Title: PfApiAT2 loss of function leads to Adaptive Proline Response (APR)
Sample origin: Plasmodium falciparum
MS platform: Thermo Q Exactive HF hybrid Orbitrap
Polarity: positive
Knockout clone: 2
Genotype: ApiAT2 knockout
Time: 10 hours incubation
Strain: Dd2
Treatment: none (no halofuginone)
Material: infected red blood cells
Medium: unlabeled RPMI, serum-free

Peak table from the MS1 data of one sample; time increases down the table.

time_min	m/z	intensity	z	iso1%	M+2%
8.53	156.029	3.6e5	-	-	-
8.53	187.218	2.7e5	-	-	-
8.53	170.092	2.5e5	-	-	-
8.53	144.982	1.6e6	1	7	51
8.53	173.056	6.4e5	-	-	-
8.53	70.065	3.9e5	-	-	-
8.54	83.060	4.3e5	-	-	-
8.54	123.081	7.4e5	-	-	-
8.54	186.213	5.5e5	-	-	-
8.54	186.229	5.3e5	-	-	-
8.54	187.218	2.9e5	1	16	-
8.55	214.079	3.5e5	-	-	-
8.57	198.052	7.4e5	-	-	-
8.57	219.145	3.7e5	1	10	-
8.58	186.214	4.3e5	-	-	-
8.58	216.063	6.4e5	-	-	-
8.58	123.081	6.1e5	-	-	-
8.58	144.982	1.6e6	-	-	-
8.58	161.100	2.5e5	-	-	-
8.60	203.102	6.0e5	1	9	-
8.60	186.230	4.9e5	-	-	-
8.60	146.165	2.0e6	-	-	-
8.60	118.086	1.4e6	-	-	-
8.60	173.092	1.1e6	1	12	-
8.60	123.081	6.6e5	-	-	-
8.61	70.065	3.8e5	-	-	-
8.62	173.092	1.5e6	-	-	-
8.62	83.060	4.9e5	1	7	-
8.62	163.123	7.3e5	-	-	-
8.62	123.081	7.2e5	-	-	-
8.63	139.988	5.0e5	-	-	-
8.63	184.986	1.7e6	-	-	-
8.63	248.087	8.7e5	1	10	-
8.63	292.132	3.1e5	1	18	-
8.63	167.013	2.9e5	-	-	-
8.63	330.088	2.6e5	1	13	-
8.64	163.133	1.4e6	-	-	-
8.64	140.996	5.7e5	1	6	-
8.64	143.959	8.6e5	-	-	-
8.66	128.019	9.3e5	-	-	-
8.66	161.969	4.9e5	-	-	-
8.66	70.065	3.1e5	-	-	-
8.66	116.071	2.2e6	-	-	-
8.66	123.081	6.9e5	-	-	-
8.66	226.012	3.3e5	-	-	-
8.66	255.101	2.8e5	-	-	-
8.66	187.218	2.5e5	-	-	-
8.66	118.086	1.3e6	1	6	-
8.66	186.981	6.7e5	-	-	-
8.66	139.988	5.8e5	-	-	-
8.66	276.155	3.5e5	-	-	-
8.67	104.071	3.0e5	-	-	-
8.68	262.164	9.5e5	-	-	-
8.68	359.155	3.2e5	1	18	-
8.70	112.006	7.9e5	-	-	-
8.70	82.537	4.7e5	-	-	-
8.70	123.081	7.4e5	-	-	-
8.70	186.215	4.6e5	-	-	-
8.70	181.988	3.2e5	-	-	-
8.70	124.087	2.3e6	-	-	-
8.70	440.138	6.8e5	-	-	-
8.71	94.045	9.1e5	-	-	-
8.72	440.640	3.5e5	2	33	-
8.72	230.140	2.8e5	-	-	-
8.72	82.014	9.5e5	-	-	-
8.73	210.196	1.8e6	1	13	-
8.73	223.989	1.6e6	1	22	26
8.73	203.007	7.3e5	-	-	-
8.73	301.150	3.6e5	-	-	-
8.73	200.973	2.4e5	-	-	-
8.73	161.980	2.4e5	-	-	-
8.74	94.045	1.8e6	-	-	-
8.74	192.062	1.5e6	1	12	16
8.74	147.076	4.5e5	-	-	-
8.74	355.979	2.6e5	-	-	-
8.74	170.046	4.1e5	-	-	-
8.74	83.536	2.5e5	-	-	-
8.75	129.020	2.5e6	1	9	-
8.75	124.087	2.4e6	-	-	-
8.75	82.014	1.1e6	-	-	-
8.75	268.960	7.3e5	1	28	35
8.75	202.144	5.5e5	-	-	-
8.75	100.024	5.3e5	1	15	15
8.75	291.976	4.7e5	1	26	50
8.75	218.983	3.5e5	-	-	-
8.75	187.218	3.1e5	-	-	-
8.75	286.958	2.9e5	-	-	-
8.75	82.537	1.6e6	-	-	-
8.75	146.030	1.4e6	1	13	18
8.75	118.086	9.0e5	-	-	-
8.75	123.041	5.7e5	1	14	15
8.75	239.016	3.5e5	1	24	27
8.75	95.044	3.4e5	-	-	-
8.75	412.710	2.8e5	-	-	-
8.75	91.542	2.6e5	-	-	-
8.75	153.039	3.8e5	-	-	-
8.77	179.990	5.7e5	-	-	-
8.77	124.087	2.1e6	-	-	-
8.77	129.066	1.1e6	1	7	-
8.78	172.133	2.8e6	1	8	-
8.79	102.128	7.6e5	-	-	-
8.79	146.980	7.6e5	-	-	-
8.79	83.060	5.0e5	-	-	-
8.79	177.131	2.5e5	-	-	-
8.79	111.010	1.0e6	-	-	-
8.79	186.213	5.2e5	-	-	-
8.79	187.218	2.4e5	-	-	-
8.80	288.289	3.6e5	-	-	-
8.81	196.181	4.2e5	-	-	-
8.83	118.086	1.4e6	-	-	-
8.83	145.049	9.1e5	1	10	-
8.83	530.282	2.1e6	1	25	5
8.83	226.105	7.6e5	1	15	-
8.83	256.639	7.6e5	-	-	-
8.83	205.120	6.2e5	-	-	-
8.83	85.028	5.3e5	-	-	-
8.83	384.187	4.0e5	-	-	-
8.83	140.961	3.5e5	-	-	-
8.83	126.128	3.1e5	-	-	-
8.84	205.120	4.6e5	-	-	-
8.84	404.213	3.3e5	-	-	-
8.85	406.248	2.7e5	-	-	-
8.86	124.087	1.8e6	-	-	-
8.86	118.086	1.8e6	-	-	-
8.86	186.215	4.1e5	-	-	-
8.86	187.218	2.6e5	-	-	-
8.86	194.154	2.5e5	-	-	-
8.87	84.960	7.4e5	-	-	-
8.88	110.009	1.8e6	-	-	-
8.88	104.107	1.7e6	-	-	-
8.88	186.213	4.5e5	-	-	-
8.89	143.997	1.4e6	-	-	-
8.89	231.116	1.1e6	1	11	-
8.89	353.219	6.9e5	-	-	-
8.89	146.110	2.9e5	-	-	-
8.89	187.218	2.8e5	-	-	-
8.89	368.228	2.5e5	-	-	-
8.90	252.095	5.0e5	-	-	-
8.90	148.121	2.6e5	-	-	-
8.92	118.065	7.6e5	-	-	-
8.93	124.087	1.7e6	-	-	-
8.93	123.081	4.1e5	-	-	-
8.94	244.129	5.6e5	-	-	-
8.94	186.212	4.7e5	-	-	-
8.94	440.250	9.9e5	1	27	6
8.95	177.957	3.0e5	-	-	-
8.96	195.968	2.6e5	-	-	-
8.97	129.979	2.8e5	-	-	-
8.97	124.087	1.5e6	-	-	-
8.97	232.928	4.1e5	-	-	-
8.97	214.917	4.1e5	-	-	-
8.97	102.034	3.3e5	-	-	-
8.97	273.954	2.5e5	-	-	-
8.98	146.165	2.2e6	-	-	-
8.98	255.944	3.1e5	-	-	-
8.98	104.107	1.9e6	-	-	-
9.00	187.218	3.1e5	-	-	-
9.00	214.079	2.8e5	-	-	-
9.01	248.149	1.9e6	-	-	-
9.01	144.982	1.4e6	-	-	-
9.01	213.123	5.7e5	-	-	-
9.01	102.034	3.3e5	-	-	-
9.01	159.969	3.1e5	-	-	-
9.01	203.219	2.7e5	-	-	-
9.01	170.957	2.4e5	-	-	-
9.01	146.165	2.5e6	-	-	-
9.01	104.107	1.8e6	-	-	-
9.01	124.087	1.6e6	-	-	-
9.01	102.128	7.8e5	-	-	-
9.01	184.094	7.1e5	-	-	-
9.01	208.039	6.6e5	-	-	-
9.01	185.023	6.3e5	-	-	-
9.01	152.947	6.0e5	-	-	-
9.01	163.109	4.9e5	-	-	-
9.01	193.973	4.0e5	-	-	-
9.01	149.023	3.7e5	-	-	-
9.01	200.128	2.9e5	-	-	-
9.01	218.984	2.7e5	-	-	-
9.01	99.531	2.7e5	-	-	-
9.02	186.213	5.9e5	-	-	-
9.02	186.214	5.7e5	-	-	-
9.02	187.218	4.2e5	-	-	-
9.02	122.547	4.1e5	-	-	-
9.02	111.039	3.2e5	-	-	-
9.02	200.068	2.5e5	-	-	-
9.02	131.118	1.2e6	-	-	-
9.03	124.087	1.3e6	-	-	-
9.03	79.018	2.4e5	-	-	-
9.04	118.082	2.7e5	-	-	-
9.04	138.055	9.0e5	-	-	-
9.04	189.134	6.4e5	-	-	-
9.04	215.089	2.6e5	-	-	-
9.05	162.107	3.1e5	-	-	-
9.06	143.997	2.0e6	-	-	-
9.07	118.082	3.4e5	1	15	-
9.08	485.198	4.0e5	-	-	-
9.08	110.009	3.5e5	-	-	-
9.08	156.042	9.4e5	-	-	-
9.08	186.213	5.0e5	-	-	-
9.08	118.082	4.7e5	1	11	-
9.08	118.123	2.4e5	-	-	-
9.09	118.083	4.8e5	-	-	-
9.09	214.100	3.4e5	-	-	-
9.10	83.060	4.7e5	-	-	-
9.11	156.042	1.6e6	-	-	-
9.11	187.218	2.7e5	-	-	-
9.11	139.097	2.6e5	-	-	-
9.12	118.082	1.6e6	-	-	-
9.12	214.079	3.3e5	-	-	-
9.13	84.960	2.1e6	-	-	-
9.13	186.213	5.2e5	-	-	-
9.14	119.084	9.4e5	-	-	-
9.14	243.182	3.1e5	2	23	-
9.14	309.137	3.8e5	-	-	-
9.15	84.960	2.0e6	-	-	-
9.15	257.147	1.4e6	1	13	-
9.15	142.026	9.9e5	-	-	-
9.15	235.165	4.2e5	-	-	-
9.15	303.300	3.7e5	1	17	-
9.15	187.218	2.6e5	-	-	-
9.15	206.140	2.6e5	-	-	-
9.15	188.074	2.4e5	-	-	-
9.16	265.177	1.1e6	1	15	-
9.16	160.022	3.3e5	-	-	-
9.17	214.079	3.1e5	-	-	-
9.18	255.145	4.3e5	-	-	-
9.18	187.218	2.6e5	1	20	-
9.19	118.066	7.3e5	-	-	-
9.20	124.087	1.3e6	-	-	-
9.20	186.230	4.6e5	-	-	-
9.22	187.218	2.6e5	-	-	-
9.22	163.133	1.3e6	-	-	-
9.23	186.213	4.9e5	-	-	-
9.24	375.223	7.8e5	1	17	-
9.25	104.107	1.9e6	1	5	-
9.25	124.087	1.5e6	-	-	-
9.25	116.071	1.3e6	-	-	-
9.25	204.123	1.1e6	-	-	-
9.26	83.060	3.8e5	-	-	-
9.27	84.960	1.2e6	-	-	-
9.27	131.118	4.7e5	-	-	-
9.28	186.213	5.4e5	-	-	-
9.28	214.098	2.9e5	-	-	-
9.29	143.997	9.7e5	-	-	-
9.29	140.143	4.0e5	-	-	-
9.29	187.218	2.4e5	-	-	-
9.30	72.081	2.6e5	-	-	-
9.30	175.109	5.1e5	-	-	-
9.30	70.065	3.0e5	-	-	-
9.31	158.173	1.4e6	1	5	-
9.31	186.230	5.1e5	-	-	-
9.31	292.197	1.5e6	1	12	-
9.33	197.101	2.3e6	1	7	-
9.33	276.101	3.8e5	-	-	-
9.33	371.212	6.4e5	1	14	-
9.33	131.129	4.4e5	-	-	-
9.33	179.090	3.5e5	-	-	-
9.35	349.230	2.5e6	1	12	-
9.35	158.092	9.9e5	1	8	-
9.35	130.097	7.9e5	-	-	-
9.35	213.075	3.4e5	-	-	-
9.35	450.212	3.2e5	1	35	-
9.35	219.082	2.9e5	-	-	-
9.35	187.218	2.9e5	-	-	-
9.35	157.108	2.7e5	-	-	-
9.35	176.116	2.3e6	1	6	-
9.35	70.065	3.5e5	-	-	-
9.37	131.118	2.6e5	-	-	-
9.37	123.056	1.4e6	-	-	-
9.37	306.213	4.3e5	-	-	-
9.38	318.213	8.0e5	-	-	-
9.38	200.128	7.1e5	-	-	-
9.38	243.182	3.0e5	2	43	-
9.40	186.213	5.1e5	-	-	-
9.41	187.218	2.7e5	-	-	-
9.41	332.561	8.7e5	2	24	-
9.41	214.079	3.5e5	-	-	-
9.41	166.083	3.5e5	-	-	-
9.42	118.065	7.7e5	-	-	-
9.42	215.088	2.7e5	-	-	-
9.42	664.115	2.4e6	1	27	7
9.42	147.076	4.8e5	-	-	-
9.42	203.150	3.4e5	-	-	-
9.42	131.118	2.6e5	-	-	-
9.43	86.096	2.7e5	-	-	-
9.43	251.096	2.5e5	-	-	-
9.44	70.065	1.0e6	-	-	-
9.44	111.039	2.5e5	-	-	-
9.45	187.218	2.7e5	-	-	-
9.45	115.087	2.5e6	1	7	2
9.45	84.960	8.7e5	-	-	-
9.45	186.230	4.3e5	-	-	-
9.46	155.079	4.1e5	-	-	-
9.46	147.112	5.8e5	-	-	-
9.46	117.074	5.0e5	-	-	-
9.47	70.065	7.7e5	-	-	-
9.48	86.096	1.1e6	-	-	-
9.48	163.133	1.5e6	-	-	-
9.48	187.218	2.6e5	1	19	-
9.50	86.096	1.9e6	-	-	-
9.50	73.084	8.4e5	-	-	-
9.50	186.214	4.8e5	-	-	-
9.50	103.123	9.5e5	1	9	-
9.50	84.960	8.3e5	-	-	-
9.51	227.114	1.2e6	1	11	-
9.52	86.096	2.0e6	1	6	-
9.53	103.123	1.1e6	-	-	-
9.53	186.230	4.5e5	-	-	-
9.53	70.065	3.7e5	-	-	-
9.53	171.185	3.2e5	-	-	-
9.54	417.197	8.0e5	-	-	-
9.54	178.059	1.6e6	1	7	-
9.54	110.071	1.4e6	1	8	-
9.54	186.213	4.7e5	-	-	-
9.54	194.032	3.9e5	-	-	-
9.55	129.139	5.2e5	-	-	-
9.55	145.133	3.2e5	-	-	-
9.56	231.065	3.1e5	-	-	-
9.57	84.081	1.5e6	-	-	-
9.57	255.145	4.7e5	1	15	-
9.57	169.094	2.0e6	1	6	-
9.57	129.102	1.1e6	-	-	-
9.57	148.110	3.1e5	-	-	-
9.58	347.121	3.7e5	-	-	-
9.58	70.065	3.0e5	-	-	-
9.58	331.147	1.3e6	1	16	-
9.58	191.076	3.7e5	-	-	-
9.59	187.218	2.5e5	-	-	-
9.60	246.181	1.3e6	1	12	-
9.60	124.087	8.7e5	-	-	-
9.60	310.168	3.7e5	-	-	-
9.62	123.056	1.7e6	-	-	-
9.62	186.213	4.5e5	-	-	-
9.63	144.102	1.3e6	-	-	-
9.63	384.187	2.0e6	1	18	-
9.63	251.054	3.9e5	-	-	-
9.63	187.218	2.6e5	-	-	-
9.64	235.080	1.4e6	-	-	-
9.64	110.071	7.7e5	-	-	-
9.64	84.960	7.3e5	-	-	-
9.64	431.133	3.4e5	-	-	-
9.69	89.107	2.2e6	-	-	-
9.69	124.087	8.7e5	-	-	-
9.70	102.128	6.2e5	-	-	-
9.70	83.060	4.5e5	-	-	-
9.70	141.066	3.5e5	-	-	-
9.71	298.150	3.2e5	1	18	-
9.72	187.218	2.6e5	-	-	-
9.74	123.056	1.3e6	-	-	-
9.75	272.106	5.0e5	-	-	-
9.75	294.088	2.6e5	-	-	-
9.76	123.056	1.1e6	-	-	-
9.77	234.144	2.5e5	-	-	-
9.78	131.162	6.3e5	-	-	-
9.78	187.218	2.7e5	-	-	-
9.78	186.213	5.7e5	-	-	-
9.79	102.128	6.3e5	-	-	-
9.79	125.986	2.3e6	-	-	-
9.79	123.056	1.6e6	-	-	-
9.79	89.107	1.1e6	-	-	-
9.79	124.087	1.0e6	-	-	-
9.79	116.071	8.5e5	-	-	-
9.79	129.139	5.9e5	-	-	-
9.79	186.213	5.7e5	-	-	-
9.79	187.218	2.9e5	1	11	-
9.82	215.088	2.4e5	-	-	-
9.82	89.107	7.7e5	-	-	-
9.82	187.218	2.5e5	-	-	-
9.84	214.079	3.5e5	-	-	-
9.84	72.081	2.6e6	-	-	-
9.85	187.218	3.0e5	-	-	-
9.86	156.077	6.6e5	-	-	-
9.86	83.060	4.7e5	-	-	-
9.86	123.081	2.9e5	-	-	-
9.86	143.997	5.5e5	-	-	-
9.87	186.214	5.7e5	-	-	-
9.87	187.218	2.9e5	-	-	-
9.89	161.128	5.0e5	1	10	-
9.89	408.632	3.8e5	-	-	-
9.90	266.109	7.3e5	-	-	-
9.90	267.127	3.1e5	-	-	-
9.90	146.043	2.9e5	-	-	-
9.90	123.069	2.4e5	-	-	-
9.90	72.081	1.6e6	-	-	-
9.90	102.128	6.6e5	-	-	-
9.91	408.130	7.3e5	-	-	-
9.91	145.051	4.9e5	-	-	-
9.91	174.160	2.2e6	1	10	-
9.91	124.087	9.7e5	-	-	-
9.91	186.213	5.4e5	-	-	-
9.92	204.134	4.5e5	1	9	-
9.92	219.134	4.9e5	1	14	-
9.94	262.139	6.7e5	1	12	-
9.95	83.060	4.4e5	-	-	-
9.95	376.255	2.7e5	-	-	-
9.96	189.173	2.6e5	-	-	-
9.97	163.133	1.7e6	-	-	-
9.97	129.139	5.8e5	-	-	-
9.97	186.213	5.2e5	-	-	-
9.97	239.139	4.4e5	-	-	-
